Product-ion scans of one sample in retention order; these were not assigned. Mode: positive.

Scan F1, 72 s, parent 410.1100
strong (>30%): 248.053 410.106
medium (5-30%): 144.082 185.044
weak (<5%): 144.071 153.844 204.104 258.089 399.257

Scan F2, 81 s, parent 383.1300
strong (>30%): 223.029 225.027
medium (5-30%): 221.013 224.032 239.024 241.040 243.038
weak (<5%): 144.081

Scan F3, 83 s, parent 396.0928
strong (>30%): 144.083 185.042 396.091
medium (5-30%): 85.030 96.877 127.040 132.045 150.056 161.109 163.041 169.007 171.183 177.057 217.085 231.048 234.041 373.187

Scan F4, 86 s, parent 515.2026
strong (>30%): 144.081
medium (5-30%): 145.084 161.107

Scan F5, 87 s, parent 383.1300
strong (>30%): 223.029 225.027
medium (5-30%): 221.013 224.032 239.024 241.040 243.038
weak (<5%): 144.081 163.039

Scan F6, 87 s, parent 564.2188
strong (>30%): 144.081
medium (5-30%): 145.084 161.107

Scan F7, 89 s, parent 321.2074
strong (>30%): 144.083
medium (5-30%): 145.086 161.110
weak (<5%): 114.130

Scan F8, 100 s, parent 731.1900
strong (>30%): 178.050 377.084
medium (5-30%): 163.039 166.050 194.045 196.060 215.053 378.087
weak (<5%): 150.055 379.093

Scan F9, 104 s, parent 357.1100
strong (>30%): 163.039 164.042 178.050
medium (5-30%): 135.044 145.028 146.032 150.055 165.044 168.102 179.053 196.060 196.097 322.128
weak (<5%): 136.047 340.139

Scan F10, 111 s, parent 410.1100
strong (>30%): 248.053 410.106
medium (5-30%): 185.042 203.053 249.056
weak (<5%): 83.051 163.040 232.064 248.030 266.985

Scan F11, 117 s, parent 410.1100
strong (>30%): 248.053 410.105
medium (5-30%): 185.042
weak (<5%): 203.053 230.045 248.029 249.056 356.125

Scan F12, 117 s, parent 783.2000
strong (>30%): 185.042 224.066 380.095 410.106 426.101
medium (5-30%): 191.058 203.055 218.046 225.072 231.051 248.057 381.099 411.111 425.142 427.113

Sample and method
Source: Zea mays
Mass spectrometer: Q-Exactive
Study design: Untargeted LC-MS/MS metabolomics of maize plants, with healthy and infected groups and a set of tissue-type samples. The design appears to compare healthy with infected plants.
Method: Q-Exactive LC-MS/MS
Health: infected
Study: 3D-Maize I
